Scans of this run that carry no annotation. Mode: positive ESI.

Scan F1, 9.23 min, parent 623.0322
```
623.0310(100)
540.0037(86)
477.9859(32)
558.0151(26)
475.9902(19)
455.9827(17)
393.9622(17)
413.9718(10)
331.9423(10)
415.9659(10)
541.0062(10)
351.9514(7)
457.9798(5)
353.9457(5)
289.9301(5)
290.9150(5)
373.9555(4)
478.9848(4)
```

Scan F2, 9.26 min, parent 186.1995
```
186.1996(100)
74.0586(12)
71.0463(5)
```

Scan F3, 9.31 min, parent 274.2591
```
274.2602(100)
256.2453(13)
254.2302(12)
102.0550(9)
230.1248(9)
106.0552(8)
230.2292(6)
148.0618(5)
150.0781(5)
189.0870(5)
```

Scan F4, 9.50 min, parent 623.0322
```
623.0316(100)
540.0038(90)
477.9850(37)
558.0151(33)
475.9897(23)
393.9631(22)
455.9824(16)
331.9433(13)
415.9665(13)
413.9701(12)
541.0046(10)
351.9499(9)
289.9303(7)
457.9793(6)
269.9221(5)
353.9468(5)
290.9142(5)
287.9339(5)
```

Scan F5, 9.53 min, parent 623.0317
```
623.0318(100)
540.0038(81)
477.9851(29)
558.0156(27)
393.9633(20)
475.9888(18)
455.9818(16)
413.9698(11)
415.9659(10)
331.9433(9)
541.0076(8)
351.9493(8)
289.9307(5)
457.9796(4)
353.9456(4)
373.9570(4)
333.9377(4)
```

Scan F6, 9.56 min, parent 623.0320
```
623.0322(100)
540.0039(82)
477.9848(34)
558.0151(28)
393.9626(18)
475.9898(17)
455.9827(15)
415.9658(12)
413.9695(12)
331.9436(10)
541.0056(9)
351.9515(8)
457.9792(5)
289.9286(5)
353.9459(4)
287.9333(4)
291.9243(4)
```

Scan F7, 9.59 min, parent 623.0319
```
623.0320(100)
540.0043(80)
477.9854(32)
558.0150(26)
475.9897(18)
393.9631(18)
455.9824(15)
413.9698(11)
331.9435(10)
541.0068(10)
415.9661(9)
351.9508(6)
457.9781(5)
289.9291(5)
353.9459(4)
290.9137(4)
478.9817(4)
291.9266(4)
```

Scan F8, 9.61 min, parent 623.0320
```
623.0313(100)
540.0036(89)
477.9847(33)
558.0142(26)
475.9886(21)
393.9622(19)
455.9816(19)
413.9702(13)
415.9659(13)
331.9430(11)
541.0066(10)
351.9495(8)
457.9781(6)
289.9304(5)
353.9458(5)
333.9380(4)
478.9810(4)
287.9329(4)
```

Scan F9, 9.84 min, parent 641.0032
```
602.0199(100)
622.0287(70)
641.0074(22)
603.0209(21)
```

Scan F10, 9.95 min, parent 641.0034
```
602.0237(100)
622.0306(38)
603.0272(18)
```

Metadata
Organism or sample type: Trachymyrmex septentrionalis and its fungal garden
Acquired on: impact HD
Study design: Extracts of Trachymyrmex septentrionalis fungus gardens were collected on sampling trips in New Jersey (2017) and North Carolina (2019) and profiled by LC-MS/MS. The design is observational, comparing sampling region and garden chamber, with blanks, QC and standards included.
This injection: material: fungus garden; latitude and longitude as deposited: 34.59 N, 78.45 W; extract: dichloromethane:methanol 2:1
Dataset: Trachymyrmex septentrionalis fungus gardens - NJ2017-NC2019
